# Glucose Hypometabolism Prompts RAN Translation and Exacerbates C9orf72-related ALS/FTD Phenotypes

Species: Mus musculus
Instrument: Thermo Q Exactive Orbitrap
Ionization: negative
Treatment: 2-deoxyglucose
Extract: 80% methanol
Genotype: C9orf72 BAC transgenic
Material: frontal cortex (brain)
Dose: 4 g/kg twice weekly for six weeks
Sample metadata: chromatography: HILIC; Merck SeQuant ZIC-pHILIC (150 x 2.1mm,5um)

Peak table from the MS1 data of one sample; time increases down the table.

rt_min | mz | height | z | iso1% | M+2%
11.56 | 132.048 | 1.2e5 | - | - | -
11.56 | 636.199 | 1.0e5 | - | - | -
11.56 | 143.071 | 9.0e4 | - | - | -
11.56 | 429.058 | 9.0e4 | - | - | -
11.56 | 157.087 | 8.4e4 | - | - | -
11.56 | 245.077 | 7.8e4 | - | - | -
11.56 | 316.048 | 7.4e4 | - | - | -
11.56 | 96.987 | 6.0e4 | - | - | -
11.58 | 214.033 | 4.4e5 | - | - | -
11.58 | 116.035 | 3.7e5 | - | - | -
11.58 | 766.107 | 2.1e5 | 1 | 26 | -
11.58 | 265.067 | 2.1e5 | - | - | -
11.58 | 138.982 | 2.1e5 | - | - | -
11.58 | 125.900 | 1.9e5 | - | - | -
11.58 | 154.012 | 1.6e5 | - | - | -
11.58 | 156.998 | 1.1e5 | - | - | -
11.58 | 295.003 | 1.0e5 | - | - | -
11.58 | 267.072 | 8.6e4 | - | - | -
11.58 | 102.028 | 8.1e4 | - | - | -
11.58 | 239.172 | 7.9e4 | - | - | -
11.58 | 557.080 | 7.4e4 | - | - | -
11.58 | 121.039 | 5.7e4 | - | - | -
11.58 | 326.907 | 5.2e4 | - | - | -
11.58 | 305.044 | 5.2e4 | - | - | -
11.58 | 154.051 | 5.1e4 | - | - | -
11.58 | 436.052 | 4.5e4 | - | - | -
11.58 | 258.075 | 3.9e4 | - | - | -
11.60 | 217.030 | 3.0e5 | - | - | -
11.60 | 275.088 | 1.8e5 | - | - | -
11.60 | 362.077 | 1.5e5 | - | - | -
11.60 | 238.981 | 1.2e5 | - | - | -
11.60 | 136.040 | 1.2e5 | - | - | -
11.60 | 294.029 | 6.4e4 | - | - | -
11.60 | 159.066 | 6.4e4 | - | - | -
11.60 | 206.030 | 6.3e4 | - | - | -
11.60 | 429.123 | 5.9e4 | - | - | -
11.60 | 220.028 | 5.5e4 | - | - | -
11.60 | 343.117 | 5.5e4 | - | - | -
11.60 | 290.099 | 3.2e4 | - | - | -
11.60 | 421.023 | 3.2e4 | - | - | -
11.62 | 278.034 | 4.3e5 | - | - | -
11.62 | 241.012 | 3.5e5 | - | - | -
11.62 | 364.994 | 3.4e5 | - | - | -
11.62 | 302.099 | 3.2e5 | - | - | -
11.62 | 379.068 | 2.9e5 | - | - | -
11.62 | 328.973 | 2.5e5 | - | - | -
11.62 | 71.014 | 2.3e5 | - | - | -
11.62 | 346.984 | 1.8e5 | - | - | -
11.62 | 131.823 | 1.8e5 | - | - | -
11.62 | 132.239 | 1.4e5 | - | - | -
11.62 | 299.034 | 1.4e5 | - | - | -
11.62 | 229.998 | 1.1e5 | - | - | -
11.62 | 303.023 | 1.0e5 | - | - | -
11.62 | 210.033 | 9.2e4 | - | - | -
11.62 | 142.020 | 9.1e4 | - | - | -
11.62 | 243.017 | 8.0e4 | - | - | -
11.62 | 383.552 | 7.8e4 | - | - | -
11.62 | 269.088 | 7.7e4 | - | - | -
11.62 | 147.020 | 7.1e4 | - | - | -
11.62 | 372.980 | 6.6e4 | - | - | -
11.62 | 247.971 | 5.6e4 | - | - | -
11.63 | 369.070 | 3.7e5 | - | - | -
11.63 | 386.097 | 3.6e5 | - | - | -
11.63 | 266.005 | 2.8e5 | - | - | -
11.63 | 132.023 | 2.7e5 | - | - | -
11.63 | 142.998 | 2.2e5 | - | - | -
11.63 | 418.069 | 2.1e5 | - | - | -
11.63 | 314.994 | 1.0e5 | - | - | -
11.63 | 229.083 | 1.0e5 | - | - | -
11.63 | 390.071 | 9.7e4 | - | - | -
11.63 | 333.004 | 9.1e4 | - | - | -
11.63 | 380.989 | 7.5e4 | - | - | -
11.63 | 320.987 | 6.6e4 | - | - | -
11.63 | 394.099 | 6.5e4 | - | - | -
11.63 | 310.963 | 6.5e4 | - | - | -
11.63 | 283.944 | 5.6e4 | - | - | -
11.63 | 201.025 | 5.4e4 | - | - | -
11.63 | 247.057 | 5.2e4 | - | - | -
11.63 | 615.154 | 5.0e4 | - | - | -
11.63 | 440.051 | 4.9e4 | - | - | -
11.63 | 275.101 | 4.1e4 | - | - | -
11.65 | 367.105 | 3.0e5 | - | - | -
11.65 | 231.135 | 2.8e5 | - | - | -
11.65 | 190.951 | 2.6e5 | - | - | -
11.65 | 395.063 | 2.0e5 | - | - | -
11.65 | 342.911 | 1.8e5 | - | - | -
11.65 | 285.979 | 1.3e5 | - | - | -
11.65 | 378.072 | 9.6e4 | - | - | -
11.65 | 369.025 | 9.3e4 | - | - | -
11.65 | 312.093 | 8.2e4 | - | - | -
11.65 | 139.003 | 6.8e4 | - | - | -
11.65 | 242.043 | 6.0e4 | - | - | -
11.65 | 344.917 | 5.8e4 | - | - | -
11.65 | 140.071 | 5.3e4 | - | - | -
11.65 | 86.025 | 4.8e4 | - | - | -
11.67 | 531.122 | 1.7e5 | - | - | -
11.67 | 125.024 | 1.4e5 | - | - | -
11.67 | 344.968 | 1.4e5 | - | - | -
11.67 | 239.176 | 1.2e5 | - | - | -
11.67 | 300.996 | 9.7e4 | - | - | -
